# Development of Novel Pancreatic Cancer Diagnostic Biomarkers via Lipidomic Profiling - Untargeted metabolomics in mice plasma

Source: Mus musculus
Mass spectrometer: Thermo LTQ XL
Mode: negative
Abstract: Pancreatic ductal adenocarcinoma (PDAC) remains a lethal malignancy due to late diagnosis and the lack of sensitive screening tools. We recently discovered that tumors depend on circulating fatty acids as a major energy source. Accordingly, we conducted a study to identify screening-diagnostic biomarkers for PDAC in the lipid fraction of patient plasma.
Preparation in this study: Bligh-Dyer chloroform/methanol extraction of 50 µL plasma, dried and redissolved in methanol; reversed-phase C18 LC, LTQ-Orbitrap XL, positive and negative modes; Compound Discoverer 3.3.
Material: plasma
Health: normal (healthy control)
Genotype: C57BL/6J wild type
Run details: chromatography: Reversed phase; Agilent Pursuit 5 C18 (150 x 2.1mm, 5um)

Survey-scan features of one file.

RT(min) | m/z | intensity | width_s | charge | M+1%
3.06 | 198.1 | 2.0e5 | 6 | - | -
3.10 | 391.3 | 1.0e7 | 6 | 1 | 26
3.10 | 325.2 | 1.7e6 | 11 | 1 | 18
3.10 | 427.3 | 1.1e6 | 6 | 1 | 24
3.10 | 449.3 | 4.8e5 | 6 | - | -
3.10 | 214.2 | 3.9e5 | 6 | - | -
3.10 | 459.3 | 3.7e5 | 6 | - | -
3.10 | 240.2 | 3.6e5 | 6 | - | -
3.10 | 429.3 | 3.5e5 | 6 | - | -
3.10 | 293.2 | 2.6e5 | 7 | - | -
3.10 | 451.2 | 1.4e5 | 3 | - | -
3.16 | 253.2 | 4.4e5 | 6 | - | -
3.19 | 103.0 | 1.0e5 | 12 | - | -
3.21 | 241.2 | 2.5e5 | 6 | - | -
3.21 | 295.2 | 8.3e4 | 4 | - | -
3.21 | 164.9 | 5.8e4 | 8 | - | -
3.23 | 250.1 | 5.3e5 | 6 | 1 | 14
3.29 | 339.2 | 1.8e6 | 11 | 1 | 20
3.29 | 113.0 | 2.4e5 | 58 | - | -
3.29 | 175.0 | 1.4e5 | 28 | - | -
3.29 | 407.2 | 1.2e5 | 7 | - | -
3.29 | 397.2 | 6.9e4 | 3 | - | -
3.29 | 337.2 | 5.8e4 | 3 | - | -
3.29 | 362.2 | 5.6e4 | 3 | - | -
3.35 | 391.2 | 2.6e5 | 5 | - | -
3.35 | 256.2 | 2.2e5 | 5 | - | -
3.35 | 169.0 | 1.5e5 | 99 | - | -
3.35 | 277.2 | 1.3e5 | 5 | - | -
3.35 | 212.2 | 1.2e5 | 4 | - | -
3.35 | 313.1 | 8.0e4 | 4 | - | -
3.36 | 388.2 | 1.0e5 | 3 | - | -
3.37 | 267.2 | 3.4e5 | 5 | - | -
3.40 | 659.3 | 3.0e5 | 8 | 1 | 32
3.41 | 433.2 | 1.3e5 | 4 | - | -
3.42 | 635.3 | 3.5e5 | 9 | 1 | 33
3.42 | 297.2 | 2.1e5 | 8 | - | -
3.42 | 417.2 | 9.9e4 | 8 | - | -
3.44 | 321.2 | 1.1e6 | 8 | 1 | 17
3.44 | 611.3 | 3.5e5 | 9 | 1 | 35
3.44 | 476.3 | 9.9e4 | 8 | - | -
3.47 | 485.3 | 2.1e5 | 8 | 1 | 27
3.48 | 243.2 | 1.7e5 | 6 | - | -
3.49 | 103.0 | 7.1e4 | 11 | - | -
3.54 | 512.3 | 1.6e5 | 5 | - | -
3.54 | 539.3 | 8.1e4 | 4 | - | -
3.54 | 489.3 | 7.4e4 | 7 | - | -
3.55 | 473.3 | 4.0e5 | 6 | 1 | 30
3.55 | 588.3 | 1.8e5 | 6 | - | -
3.55 | 586.3 | 9.6e4 | 4 | - | -
3.57 | 588.5 | 3.5e5 | 2 | 1 | 39
3.59 | 587.3 | 5.1e5 | 5 | - | -
3.59 | 452.3 | 1.5e5 | 5 | - | -
3.60 | 562.3 | 3.5e5 | 5 | 1 | 28
3.61 | 257.2 | 7.3e4 | 13 | - | -
3.62 | 405.2 | 8.2e4 | 4 | - | -
3.63 | 270.2 | 8.2e4 | 3 | - | -
3.64 | 349.2 | 9.4e4 | 4 | - | -
3.67 | 538.3 | 5.7e5 | 5 | 1 | 27
3.67 | 613.3 | 1.7e5 | 7 | - | -
3.68 | 478.3 | 1.1e5 | 3 | - | -
3.68 | 271.2 | 9.2e4 | 16 | - | -
3.69 | 613.3 | 1.3e5 | 3 | - | -
3.69 | 435.2 | 1.1e5 | 3 | - | -
3.70 | 269.2 | 1.9e5 | 6 | - | -
3.70 | 250.1 | 1.0e5 | 9 | - | -
3.72 | 524.3 | 7.0e5 | 4 | 1 | 27
3.72 | 327.2 | 2.6e5 | 5 | - | -
3.74 | 500.3 | 8.5e5 | 5 | 1 | 25
3.74 | 303.2 | 3.5e5 | 5 | - | -
3.75 | 554.3 | 1.4e5 | 5 | - | -
3.75 | 566.3 | 1.3e5 | 4 | - | -
3.76 | 279.2 | 3.8e5 | 5 | - | -
3.77 | 476.3 | 8.0e5 | 4 | 1 | 25
3.77 | 249.1 | 1.4e5 | 4 | - | -
3.77 | 169.0 | 8.0e4 | 3 | - | -
3.78 | 270.2 | 1.3e5 | 3 | - | -
3.78 | 405.2 | 1.2e5 | 2 | - | -
3.78 | 215.0 | 1.1e5 | 4 | - | -
3.79 | 612.3 | 5.2e5 | 4 | 1 | 35
3.80 | 588.3 | 9.8e5 | 5 | 1 | 32
3.82 | 271.2 | 8.6e4 | 5 | - | -
3.83 | 285.2 | 1.2e5 | 22 | - | -
3.84 | 501.3 | 1.9e5 | 4 | - | -
3.85 | 295.2 | 3.4e5 | 4 | - | -
3.87 | 564.3 | 3.4e6 | 6 | 1 | 30
3.87 | 504.3 | 2.6e5 | 6 | - | -
3.87 | 554.3 | 1.5e5 | 5 | - | -
3.88 | 476.3 | 8.1e5 | 5 | 1 | 25
3.88 | 419.2 | 5.1e5 | 4 | 1 | 22
3.88 | 284.2 | 4.8e5 | 4 | - | -
3.88 | 240.2 | 2.7e5 | 4 | - | -
3.88 | 615.3 | 4.6e5 | 4 | 1 | 31
3.88 | 415.2 | 1.7e5 | 7 | - | -
3.92 | 590.3 | 3.4e5 | 4 | - | -
3.95 | 542.3 | 9.8e4 | 3 | - | -
3.96 | 333.2 | 1.3e5 | 3 | - | -
3.96 | 614.3 | 9.4e4 | 3 | - | -
3.98 | 257.2 | 7.7e4 | 4 | - | -
3.99 | 113.0 | 1.2e5 | 6 | - | -
4.00 | 363.2 | 2.0e5 | 4 | - | -
